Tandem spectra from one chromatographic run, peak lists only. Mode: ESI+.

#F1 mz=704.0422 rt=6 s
MZ	norm. int.
84.081	5
602.020	9
622.037	4
644.009	100
645.010	18

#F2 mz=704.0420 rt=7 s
MZ	norm. int.
84.080	12
277.097	4
602.020	11
603.018	5
604.029	3
622.025	5
644.011	100
645.020	13

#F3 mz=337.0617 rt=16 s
MZ	norm. int.
132.003	44
138.054	14
146.019	36
175.045	23
178.008	26
203.076	26
204.024	62
233.051	21
279.056	65
337.062	100

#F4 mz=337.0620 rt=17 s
MZ	norm. int.
132.004	45
146.019	51
175.044	26
178.007	19
203.077	34
204.024	72
233.050	16
261.045	16
279.056	73
337.062	100

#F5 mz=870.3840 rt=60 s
MZ	norm. int.
234.143	8
343.122	5
345.180	5
361.140	4
363.185	6
510.254	4
698.335	6
699.338	4
852.382	5
870.382	100

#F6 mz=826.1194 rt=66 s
MZ	norm. int.
146.061	3
188.071	34
189.075	3
205.098	14
206.101	2
540.008	2
622.029	100
623.032	16
624.040	2

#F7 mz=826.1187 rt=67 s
MZ	norm. int.
146.061	2
188.070	34
189.074	5
205.098	14
206.100	2
540.006	1
622.028	100
623.031	14
624.033	2

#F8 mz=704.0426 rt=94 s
MZ	norm. int.
84.081	6
602.022	13
644.012	100
645.016	8
646.016	5
685.974	5

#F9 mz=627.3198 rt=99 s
MZ	norm. int.
393.974	3
478.003	3
478.991	4
541.006	3
542.006	9
560.009	4
623.033	5
624.036	100
625.040	22
627.318	19

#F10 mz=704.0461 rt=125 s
MZ	norm. int.
602.025	7
622.038	5
644.009	100
645.013	15

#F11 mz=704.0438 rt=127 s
MZ	norm. int.
297.056	3
602.016	6
644.013	100
645.009	18
685.983	3

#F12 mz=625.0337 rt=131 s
MZ	norm. int.
393.972	3
413.977	2
415.972	2
455.987	2
475.994	3
477.990	4
540.006	12
558.018	4
622.029	100
623.032	18

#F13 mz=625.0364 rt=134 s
MZ	norm. int.
393.971	3
415.973	2
455.988	2
475.994	2
477.989	4
540.006	12
541.008	2
558.018	4
622.029	100
623.032	19

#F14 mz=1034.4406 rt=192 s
MZ	norm. int.
276.135	13
429.181	10
447.186	14
464.206	10
652.294	12
759.322	13
902.387	13
1016.437	13
1017.429	13
1034.442	100

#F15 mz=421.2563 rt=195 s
MZ	norm. int.
110.071	100
178.134	35
206.128	9
223.156	72
224.159	10
251.150	77
252.154	11
290.162	80
291.166	14
308.171	33

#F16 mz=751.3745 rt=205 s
MZ	norm. int.
104.052	4
175.119	8
215.141	3
233.097	5
259.140	3
261.091	9
389.252	3
621.336	5
621.831	3
751.373	100

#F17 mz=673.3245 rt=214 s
MZ	norm. int.
86.097	47
104.053	43
120.066	20
188.074	29
233.095	68
233.149	25
261.091	100
455.188	20
557.251	54
557.754	23

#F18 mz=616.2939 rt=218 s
MZ	norm. int.
120.079	41
261.160	26
274.102	27
393.970	30
475.989	34
477.988	39
540.004	100
547.693	29
558.023	61
608.329	42

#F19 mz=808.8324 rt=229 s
MZ	norm. int.
256.093	42
313.116	33
445.252	72
574.295	66
645.332	100
646.336	42
758.416	46
759.846	32
760.345	31
808.832	41

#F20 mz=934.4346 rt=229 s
MZ	norm. int.
217.083	34
316.114	42
532.188	33
585.216	32
603.225	53
672.248	46
690.257	53
785.333	51
803.342	38
934.435	100

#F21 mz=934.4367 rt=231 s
MZ	norm. int.
217.083	46
288.119	47
316.114	42
585.215	47
603.228	72
672.250	49
690.254	59
785.332	65
803.338	39
934.435	100

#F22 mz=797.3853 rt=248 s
MZ	norm. int.
86.096	26
120.066	12
157.134	100
185.130	41
217.081	14
226.116	10
286.179	9
401.207	12
456.254	11
687.332	10

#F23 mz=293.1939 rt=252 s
MZ	norm. int.
72.081	40
171.068	13
189.081	16
194.085	55
202.129	12
207.091	10
212.096	76
230.107	100
248.117	93
257.122	12

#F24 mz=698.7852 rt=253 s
MZ	norm. int.
120.081	100
121.084	10
177.087	84
207.114	11
235.109	20
240.135	13
268.129	10
324.155	11
382.172	14
497.201	20

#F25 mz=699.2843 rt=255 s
MZ	norm. int.
120.080	100
177.087	76
178.089	10
207.113	18
235.108	18
240.133	22
268.131	12
324.155	12
382.174	12
498.194	11

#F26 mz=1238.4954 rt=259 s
MZ	norm. int.
497.201	30
611.243	29
740.286	100
741.280	49
869.327	37
870.323	29
926.348	38
927.338	23
1073.412	30
1074.411	24

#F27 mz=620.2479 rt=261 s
MZ	norm. int.
331.954	12
393.972	22
413.978	12
415.974	15
455.988	17
475.995	20
477.991	37
540.007	100
541.009	10
558.017	33

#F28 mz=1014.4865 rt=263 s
MZ	norm. int.
86.095	23
110.072	20
263.139	100
367.234	19
395.230	24
732.341	22
816.874	51
817.383	35
817.871	35
1014.486	76

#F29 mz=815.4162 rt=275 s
MZ	norm. int.
110.072	30
175.120	14
225.100	31
322.116	25
340.128	34
427.158	33
522.229	16
714.393	16
806.911	17
815.416	100

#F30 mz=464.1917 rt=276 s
MZ	norm. int.
86.097	4
137.060	21
143.050	6
171.043	5
175.074	6
203.071	98
204.067	9
288.161	100
289.165	15
290.175	6

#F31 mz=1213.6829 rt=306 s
MZ	norm. int.
169.134	4
381.215	7
395.228	5
439.254	7
510.262	4
526.290	5
591.354	5
623.338	9
819.465	9
1213.679	100

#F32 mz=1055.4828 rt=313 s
MZ	norm. int.
120.080	42
203.104	36
217.082	76
231.098	100
249.124	48
300.119	56
336.140	77
536.249	40
552.211	45
784.363	36

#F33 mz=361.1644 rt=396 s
MZ	norm. int.
98.006	48
117.071	7
140.053	100
141.056	11
142.048	5
171.096	15
197.075	33
250.160	23
251.163	5
268.148	14

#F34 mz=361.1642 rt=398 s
MZ	norm. int.
98.006	56
117.070	8
138.037	12
140.053	100
141.057	10
171.095	15
197.075	27
250.160	24
251.164	5
268.152	7

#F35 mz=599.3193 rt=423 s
MZ	norm. int.
98.984	10
109.101	6
155.009	18
173.022	5
265.249	11
319.224	5
335.073	8
339.290	100
340.292	36
341.294	6

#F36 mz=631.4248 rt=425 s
MZ	norm. int.
317.180	40
318.184	7
335.190	100
336.193	19
339.186	2
353.201	71
354.204	15
371.214	2
595.403	4
596.407	2

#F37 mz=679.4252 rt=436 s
MZ	norm. int.
341.178	55
342.181	7
343.224	5
359.190	100
360.194	26
361.189	5
365.216	4
367.225	4
377.200	42
378.204	10

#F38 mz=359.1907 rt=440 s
MZ	norm. int.
105.000	6
110.975	5
191.036	5
207.032	4
209.048	8
227.059	11
247.066	6
341.178	100
342.184	14
359.190	40

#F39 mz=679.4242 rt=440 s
MZ	norm. int.
341.179	95
342.181	16
343.190	6
343.226	3
359.189	100
360.194	18
361.205	19
377.199	15
378.204	4
379.214	9

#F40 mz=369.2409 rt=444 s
MZ	norm. int.
93.072	43
105.071	100
117.070	72
120.084	45
121.101	39
131.085	54
145.099	49
171.121	55
367.174	48
369.237	45

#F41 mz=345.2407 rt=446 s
MZ	norm. int.
105.069	44
117.070	49
131.085	65
145.103	57
147.116	48
149.102	44
176.146	100
178.161	44
264.196	81
303.234	93

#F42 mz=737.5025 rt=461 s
MZ	norm. int.
391.220	4
703.349	4
737.503	100

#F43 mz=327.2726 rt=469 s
MZ	norm. int.
77.005	16
95.015	7
131.087	11
143.084	7
184.205	10
185.132	8
186.222	100
187.225	9
265.069	8

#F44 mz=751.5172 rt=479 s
MZ	norm. int.
491.372	2
493.384	3
751.517	100

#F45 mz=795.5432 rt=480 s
MZ	norm. int.
795.543	100

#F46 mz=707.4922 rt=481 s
MZ	norm. int.
293.133	1
707.491	100

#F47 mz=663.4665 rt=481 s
MZ	norm. int.
663.299	1
663.466	100

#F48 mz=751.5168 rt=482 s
MZ	norm. int.
493.387	9
495.373	4
751.516	100

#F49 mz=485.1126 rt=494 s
MZ	norm. int.
80.948	12
141.131	7
485.112	100

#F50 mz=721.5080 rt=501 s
MZ	norm. int.
721.368	2
721.509	100

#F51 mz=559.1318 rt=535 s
MZ	norm. int.
223.064	7
224.064	3
225.043	3
227.040	3
299.064	3
301.063	6
356.067	3
357.069	7
358.070	3
559.132	100

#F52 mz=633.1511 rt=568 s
MZ	norm. int.
223.063	6
225.057	3
286.013	3
300.064	4
301.060	3
356.069	6
357.067	10
358.071	3
373.104	4
633.151	100

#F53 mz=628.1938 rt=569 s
MZ	norm. int.
223.063	51
225.044	23
285.010	36
299.062	44
300.063	12
355.070	100
356.071	34
357.067	27
359.028	21
371.101	19

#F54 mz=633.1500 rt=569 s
MZ	norm. int.
223.063	5
285.010	4
299.061	4
300.064	3
301.060	4
355.069	7
356.070	4
357.067	10
358.067	5
633.149	100

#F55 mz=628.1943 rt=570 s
MZ	norm. int.
223.064	53
225.044	26
281.054	14
285.010	35
299.063	37
355.071	100
356.071	30
357.067	21
359.028	21
371.103	21

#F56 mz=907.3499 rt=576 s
MZ	norm. int.
515.203	1
886.381	1
887.365	1
907.350	100

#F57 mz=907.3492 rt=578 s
MZ	norm. int.
119.088	1
283.021	1
284.817	1
886.381	1
907.350	100

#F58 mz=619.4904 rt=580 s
MZ	norm. int.
331.955	12
351.959	9
393.972	21
413.979	11
415.972	14
455.988	19
475.995	25
477.989	34
540.006	100
558.017	33

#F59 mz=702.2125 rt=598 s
MZ	norm. int.
223.064	36
281.051	17
285.009	23
299.066	29
355.069	100
356.074	31
357.071	19
359.028	49
371.105	27
429.090	32

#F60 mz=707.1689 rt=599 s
MZ	norm. int.
299.064	4
300.066	3
301.061	3
355.070	6
356.072	6
357.067	8
358.066	4
361.026	5
373.098	3
707.169	100

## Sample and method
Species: Homo sapiens
MS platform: maXis
This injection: clinical group: AIDS; rerun: yes; material: blood plasma; extract: ethanol-water (9:1); method: C18 reverse phase, positive ESI, Bruker maXis Impact HD
Dataset: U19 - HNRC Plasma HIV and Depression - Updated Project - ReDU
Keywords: HNRC, Plasma, HIV, Depression
